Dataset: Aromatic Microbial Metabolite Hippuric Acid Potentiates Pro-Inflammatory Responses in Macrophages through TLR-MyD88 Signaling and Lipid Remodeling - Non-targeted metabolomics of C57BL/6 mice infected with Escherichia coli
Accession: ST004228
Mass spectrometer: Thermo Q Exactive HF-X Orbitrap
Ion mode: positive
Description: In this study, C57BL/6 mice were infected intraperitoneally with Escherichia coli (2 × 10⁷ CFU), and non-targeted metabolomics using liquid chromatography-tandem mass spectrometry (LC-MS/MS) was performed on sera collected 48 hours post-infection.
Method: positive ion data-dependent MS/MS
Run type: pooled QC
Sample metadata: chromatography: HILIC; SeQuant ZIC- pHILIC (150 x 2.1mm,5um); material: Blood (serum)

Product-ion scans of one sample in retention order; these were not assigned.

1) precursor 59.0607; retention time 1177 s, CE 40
    59.061   100

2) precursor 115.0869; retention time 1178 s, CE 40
    69.070   41
    72.081   100
    80.058   32
    98.060   89
    115.087   99

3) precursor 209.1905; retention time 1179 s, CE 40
    57.070   28
    69.070   11
    79.055   11
    85.101   11
    93.070   16
    95.086   32
    107.086   23
    109.101   13
    121.101   14
    125.097   19
    135.117   18
    153.128   32
    209.188   100

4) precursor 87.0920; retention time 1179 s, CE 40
    70.065   100
    87.092   28

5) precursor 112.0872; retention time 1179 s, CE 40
    62.939   42
    70.065   46
    95.061   100
    104.104   40

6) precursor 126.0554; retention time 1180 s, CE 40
    52.024   10
    108.044   13
    126.055   100

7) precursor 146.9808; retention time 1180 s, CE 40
    91.054   47
    120.045   33
    123.965   37
    130.029   100
    142.105   23

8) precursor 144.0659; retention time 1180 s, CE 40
    50.367   38
    56.510   46
    61.547   62
    65.859   48
    91.089   48
    98.060   100
    114.408   58

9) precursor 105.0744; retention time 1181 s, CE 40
    53.039   30
    77.039   41
    79.054   29
    95.049   100
    103.054   38

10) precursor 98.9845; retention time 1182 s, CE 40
    66.960   3
    98.985   100

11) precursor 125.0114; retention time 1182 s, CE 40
    125.072   82
    125.082   23
    125.098   26
    125.107   100

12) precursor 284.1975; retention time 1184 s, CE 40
    54.080   31
    239.140   100
    260.938   30

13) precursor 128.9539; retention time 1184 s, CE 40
    52.024   9
    62.982   15
    128.954   100

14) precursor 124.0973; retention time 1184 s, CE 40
    67.926   100

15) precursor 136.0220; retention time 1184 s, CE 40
    109.011   4
    136.022   100

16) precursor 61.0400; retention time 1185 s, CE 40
    61.040   100

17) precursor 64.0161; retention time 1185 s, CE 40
    50.915   78
    51.335   83
    52.510   93
    53.046   100
    53.374   88
    53.400   85
    53.913   83
    53.948   88
    54.743   73
    55.359   69
    61.017   85
    62.226   79
    62.323   84

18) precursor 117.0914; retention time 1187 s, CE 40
    59.073   100

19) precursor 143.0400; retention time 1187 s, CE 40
    54.935   100
    62.217   89
    62.881   87
    75.823   86
    94.077   87

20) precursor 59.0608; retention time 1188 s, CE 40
    57.320   3
    59.061   100

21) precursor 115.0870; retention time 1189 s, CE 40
    63.943   20
    72.081   81
    79.905   22
    97.085   22
    98.061   71
    115.087   100

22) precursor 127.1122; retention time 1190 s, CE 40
    105.311   100

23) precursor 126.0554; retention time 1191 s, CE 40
    50.520   8
    72.793   7
    108.045   9
    123.806   7
    126.055   100

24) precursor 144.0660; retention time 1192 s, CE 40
    82.903   50
    95.112   55
    144.067   100

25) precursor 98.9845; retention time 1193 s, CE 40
    81.045   3
    98.984   100

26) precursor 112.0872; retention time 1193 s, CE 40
    62.064   61
    68.933   51
    70.066   64
    95.061   100
    112.088   61

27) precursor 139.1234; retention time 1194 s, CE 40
    111.092   7
    139.123   100

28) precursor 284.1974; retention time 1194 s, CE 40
    57.071   33
    81.876   26
    89.060   31
    92.964   31
    95.026   31
    99.964   30
    239.140   100
    278.946   52

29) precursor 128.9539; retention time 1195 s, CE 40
    62.982   24
    113.876   12
    128.954   100

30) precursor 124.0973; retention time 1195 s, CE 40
    124.040   44
    124.077   19
    124.087   100
    124.112   18
